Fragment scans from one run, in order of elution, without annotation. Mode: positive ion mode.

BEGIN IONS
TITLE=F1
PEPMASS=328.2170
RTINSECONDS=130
70.066 17
116.067 15
183.150 13
184.144 6
208.096 6
213.122 11
214.129 7
215.138 100
216.140 18
229.151 35
230.153 9
247.076 5
277.146 5
322.181 7
END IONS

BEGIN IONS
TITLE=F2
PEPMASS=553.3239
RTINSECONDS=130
86.096 2
147.077 7
183.149 16
211.142 14
212.106 5
227.094 3
229.154 5
244.127 100
245.135 5
246.127 4
292.201 2
310.211 4
343.193 4
440.249 3
END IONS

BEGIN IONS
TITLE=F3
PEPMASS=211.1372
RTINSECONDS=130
84.957 9
86.094 8
154.076 7
155.154 13
168.065 100
169.065 8
179.059 27
180.066 9
182.077 8
183.087 30
184.090 10
196.064 41
197.069 100
198.077 18
END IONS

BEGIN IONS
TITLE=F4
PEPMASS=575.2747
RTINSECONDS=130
120.082 40
157.093 18
194.092 16
205.095 15
211.136 24
217.130 62
229.144 18
234.101 23
245.132 38
323.176 26
331.161 48
428.213 100
429.205 43
447.257 17
END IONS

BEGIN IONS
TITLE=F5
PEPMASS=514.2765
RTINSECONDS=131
155.081 31
159.075 15
169.134 36
187.066 25
197.125 18
198.135 19
229.152 30
243.130 39
244.132 13
261.143 14
284.122 100
318.158 21
415.222 70
416.227 27
END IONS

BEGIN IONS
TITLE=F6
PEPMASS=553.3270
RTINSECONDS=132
70.066 2
147.074 12
169.133 2
183.148 10
197.128 2
211.142 19
212.145 3
227.102 3
244.129 100
245.131 8
292.202 2
310.211 5
343.198 2
553.333 3
END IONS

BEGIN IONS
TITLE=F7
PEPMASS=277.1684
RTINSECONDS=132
70.064 50
84.044 25
86.095 54
130.050 30
131.050 11
147.072 21
151.120 15
169.131 48
183.150 100
184.152 15
198.129 11
211.140 55
227.101 16
244.131 23
END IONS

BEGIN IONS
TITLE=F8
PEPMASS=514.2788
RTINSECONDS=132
155.081 59
169.137 20
187.070 26
197.127 22
243.133 41
256.123 22
284.123 100
302.132 15
318.164 19
383.194 20
397.208 17
415.215 95
416.217 16
514.286 19
END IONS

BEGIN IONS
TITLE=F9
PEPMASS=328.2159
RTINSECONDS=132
70.064 16
87.096 10
116.072 10
129.102 11
146.019 10
183.138 10
190.046 17
213.127 9
215.138 100
229.152 27
230.153 15
231.083 9
275.144 11
276.165 9
END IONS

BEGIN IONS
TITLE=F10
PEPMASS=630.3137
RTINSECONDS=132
129.104 13
147.076 4
217.126 4
240.133 7
244.129 100
245.140 7
282.104 5
284.839 4
285.194 4
387.209 5
391.195 20
392.188 4
415.216 5
630.322 8
END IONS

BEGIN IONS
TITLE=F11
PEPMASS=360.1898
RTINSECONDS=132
70.064 11
86.100 11
104.046 22
120.083 19
140.005 9
149.070 8
211.132 8
217.132 17
229.155 100
230.149 10
247.110 10
262.138 9
294.712 9
298.136 8
END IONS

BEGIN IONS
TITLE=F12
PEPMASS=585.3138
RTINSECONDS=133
118.085 26
183.151 44
211.144 35
226.117 51
227.115 28
339.205 27
344.181 21
355.156 46
357.172 50
455.217 23
468.232 21
472.241 100
473.234 20
585.317 35
END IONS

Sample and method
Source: Pseudomonas aeruginosa
MS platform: microTOF LC
Preparation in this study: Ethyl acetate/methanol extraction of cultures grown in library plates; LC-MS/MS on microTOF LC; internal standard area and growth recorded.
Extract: ethyl acetate/methanol
Genotype: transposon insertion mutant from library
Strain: PA14
Data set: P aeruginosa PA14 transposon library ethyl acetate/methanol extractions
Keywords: proteomics
